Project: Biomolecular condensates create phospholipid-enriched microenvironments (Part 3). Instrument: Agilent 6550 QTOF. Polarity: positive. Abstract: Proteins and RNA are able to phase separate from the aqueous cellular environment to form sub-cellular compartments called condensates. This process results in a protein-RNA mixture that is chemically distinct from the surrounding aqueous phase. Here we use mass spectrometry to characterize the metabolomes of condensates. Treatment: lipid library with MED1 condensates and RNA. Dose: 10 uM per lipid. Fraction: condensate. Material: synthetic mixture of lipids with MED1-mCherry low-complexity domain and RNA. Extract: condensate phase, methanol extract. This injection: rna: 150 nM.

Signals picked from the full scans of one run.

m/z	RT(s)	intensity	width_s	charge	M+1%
190.072	487	1.2e5	16	1	10
251.237	487	7.1e4	92	1	18
747.535	491	8.3e4	12	2	79
429.150	493	2.1e5	10	1	16
407.168	493	1.4e5	9	1	15
652.413	494	1.1e6	12	1	30
657.367	494	1.3e5	11	1	29
315.081	495	1.5e6	64	1	11
343.296	496	3.5e5	10	1	20
321.130	498	1.8e6	29	1	13
343.112	501	1.1e5	17	1	14
221.118	501	7.6e4	98	-	-
319.137	502	8.5e5	9	1	13
314.182	502	5.9e5	11	1	16
297.155	502	2.1e5	11	1	14
790.633	502	1.2e5	12	1	48
360.202	505	1.5e5	10	1	22
473.176	507	9.5e4	10	1	19
734.572	508	3.1e6	12	1	42
812.548	509	2.3e5	11	1	48
451.195	509	1.9e5	9	1	18
238.111	509	9.9e4	10	-	-
178.071	511	1.0e5	12	-	-
325.201	513	1.9e5	89	-	-
351.228	513	1.7e5	56	-	-
59.060	513	1.4e5	50	-	-
180.087	514	6.3e5	8	1	8
311.187	514	2.6e5	69	1	18
696.439	515	6.2e5	9	1	33
208.156	516	7.9e4	7	-	-
700.423	517	4.3e5	5	-	-
650.477	517	3.8e5	8	1	36
680.498	520	1.2e5	7	1	37
1246.891	529	1.1e5	20	1	23
1243.884	531	1.6e6	20	1	68
622.447	534	1.3e7	30	1	35
680.498	539	1.8e5	11	1	39
510.320	540	3.8e5	9	1	26
644.426	540	7.1e4	11	1	34
740.465	541	2.8e5	13	1	35
379.249	542	8.0e4	13	2	36
700.423	543	4.9e5	14	1	39
402.234	545	7.7e5	9	1	19
407.189	545	2.2e5	8	1	17
325.201	550	1.8e5	23	1	23
221.117	550	7.6e4	24	-	-
321.130	551	2.7e6	16	1	12
293.099	551	7.3e5	13	1	12
293.175	551	5.0e5	22	1	19
349.018	551	4.8e5	10	1	16
237.112	551	1.7e5	22	1	16
294.205	551	1.2e5	23	-	-
310.201	551	9.0e4	21	-	-
225.149	552	2.1e5	24	-	-
383.254	552	9.2e4	16	1	26
538.352	553	6.1e5	8	1	29
351.228	553	2.4e5	16	1	21
311.186	553	2.4e5	18	1	20
59.059	553	2.3e5	16	-	-
368.255	553	9.2e4	16	-	-
369.241	553	8.5e4	15	1	22
343.111	555	1.1e5	18	1	13
164.092	556	4.6e5	6	1	7
524.335	556	8.2e4	7	1	30
588.298	557	4.9e5	6	1	30
784.491	557	1.4e5	8	1	36
451.215	557	9.5e4	6	1	21
401.263	557	8.6e4	8	2	35
446.260	558	3.9e5	6	1	20
532.302	559	9.4e4	11	1	28
510.322	565	1.7e7	19	1	28
1019.635	565	3.1e6	13	1	52
568.373	573	3.4e5	10	1	28
838.408	573	1.3e5	8	1	36
588.297	574	3.1e5	8	1	29
490.287	575	3.2e5	9	1	22
307.115	576	1.2e7	11	1	12
329.097	576	1.1e6	9	1	12
263.088	577	3.1e5	10	1	11
365.167	577	3.0e5	10	1	17
622.445	577	1.7e5	13	1	37
237.113	577	7.6e4	16	1	16
249.109	578	4.0e5	9	1	11
293.175	578	2.2e5	16	1	19
203.103	578	9.1e4	10	-	-
828.517	578	8.0e4	8	1	41
311.186	578	7.2e4	20	1	19
321.130	579	8.1e5	9	1	14
360.363	579	2.5e5	8	1	27
59.060	579	1.4e5	9	-	-
351.228	579	1.2e5	9	1	22
423.276	579	7.3e4	10	2	43
293.099	582	1.7e6	9	1	11
315.081	583	1.5e5	9	-	-
478.325	588	2.2e7	17	1	46
314.096	590	1.4e5	15	-	-
292.115	592	3.1e6	11	-	-
464.307	595	3.0e5	10	1	35
512.283	595	1.3e5	11	1	37
217.082	596	2.2e5	12	1	10
450.292	597	9.0e5	10	1	34
324.244	599	2.5e5	8	1	24
321.130	600	5.3e5	9	1	14
293.101	600	3.5e5	7	1	13
329.096	600	2.1e5	8	1	12
365.167	600	2.0e5	7	1	16
524.371	600	1.3e5	8	1	26
59.059	600	1.2e5	8	-	-
309.117	600	7.7e4	9	-	-
574.318	601	1.7e5	12	1	32
578.339	601	1.3e5	8	1	27
351.228	601	1.0e5	8	1	23
296.212	601	7.6e4	8	1	22
325.201	602	7.0e4	12	1	26
279.207	603	4.4e5	7	1	16
225.149	603	1.0e5	11	1	16
554.395	604	1.1e6	20	1	28
422.259	604	1.1e5	14	1	35
991.675	611	3.2e6	13	1	51
496.342	614	1.5e7	20	1	27
490.286	618	8.2e4	10	1	37
284.331	618	8.0e4	9	-	-
574.318	619	2.9e5	7	1	29
277.192	620	3.1e6	11	1	16
372.244	620	1.3e5	9	1	29
353.223	620	7.0e4	9	1	28
130.159	622	6.0e5	9	1	9
810.402	622	1.2e5	8	1	51
607.159	624	3.8e5	8	1	35
256.300	624	7.0e4	10	-	-
307.115	626	2.2e6	12	1	12
321.130	627	4.4e5	13	1	14
335.233	627	1.1e5	16	1	24
292.114	627	9.8e4	17	-	-
138.091	628	7.4e4	7	-	-
235.180	629	1.7e5	6	1	18
210.134	630	4.1e6	6	1	9
125.107	630	3.4e5	6	1	8
228.269	630	7.3e4	7	-	-
316.212	631	1.6e5	7	1	18
239.176	631	1.6e5	6	1	17
199.004	631	8.9e4	5	-	-
118.086	632	1.3e5	10	-	-
555.391	632	8.7e4	7	1	26
122.082	633	8.4e5	8	-	-
352.148	633	4.2e5	8	1	13
254.160	633	1.4e5	5	1	13
60.055	633	1.2e5	7	-	-
302.196	633	8.9e4	9	1	18
192.160	634	3.3e5	6	1	11
611.411	634	1.5e5	7	1	47
554.394	635	1.3e5	7	-	-
365.167	635	1.3e5	8	-	-
682.185	635	1.1e5	6	1	23
351.228	635	1.1e5	9	1	33
59.059	636	1.7e5	11	-	-
440.278	637	1.3e5	10	1	23
315.081	638	8.7e5	9	1	11
661.084	638	1.3e5	9	1	21
623.138	639	1.0e6	12	1	22
202.181	639	6.8e5	8	1	13
331.046	639	6.8e5	12	1	11
351.152	639	6.3e5	12	-	-
953.175	639	1.9e5	10	1	34
915.228	641	3.2e5	13	1	35
247.093	646	7.0e4	23	-	-
132.066	651	1.2e5	19	-	-
293.102	652	2.3e7	24	1	19
160.061	652	3.5e5	19	1	7
331.046	658	2.6e5	7	-	-
235.094	659	3.3e6	6	1	8
496.340	660	1.6e5	13	1	28
548.347	661	7.9e4	10	2	53
276.217	662	7.9e4	10	-	-
187.072	666	1.1e6	10	1	8
162.077	668	7.4e5	8	1	7
249.108	668	1.6e5	10	1	11
118.086	670	2.7e5	34	-	-
570.360	670	1.8e5	15	2	61
177.087	675	1.5e5	10	-	-
178.107	675	9.9e4	10	-	-
384.773	676	7.7e4	10	2	53
384.216	678	6.5e5	10	1	17
592.374	682	2.5e5	15	2	61
243.184	683	1.0e5	9	2	32
351.152	685	3.2e5	137	-	-
234.098	692	4.7e5	9	-	-
614.387	696	2.5e5	14	2	63
243.184	704	7.5e4	12	2	32
191.103	706	1.2e5	10	1	7
370.164	707	3.0e6	10	1	14
448.140	707	1.5e5	10	1	20
636.400	709	2.2e5	16	2	67
376.174	714	1.4e5	10	1	13
658.413	721	2.1e5	15	2	60
148.097	722	4.3e5	11	1	8
177.088	725	1.0e6	9	1	6
189.087	725	1.4e5	304	1	8
365.167	728	2.4e5	149	1	16
351.228	728	2.3e5	185	-	-
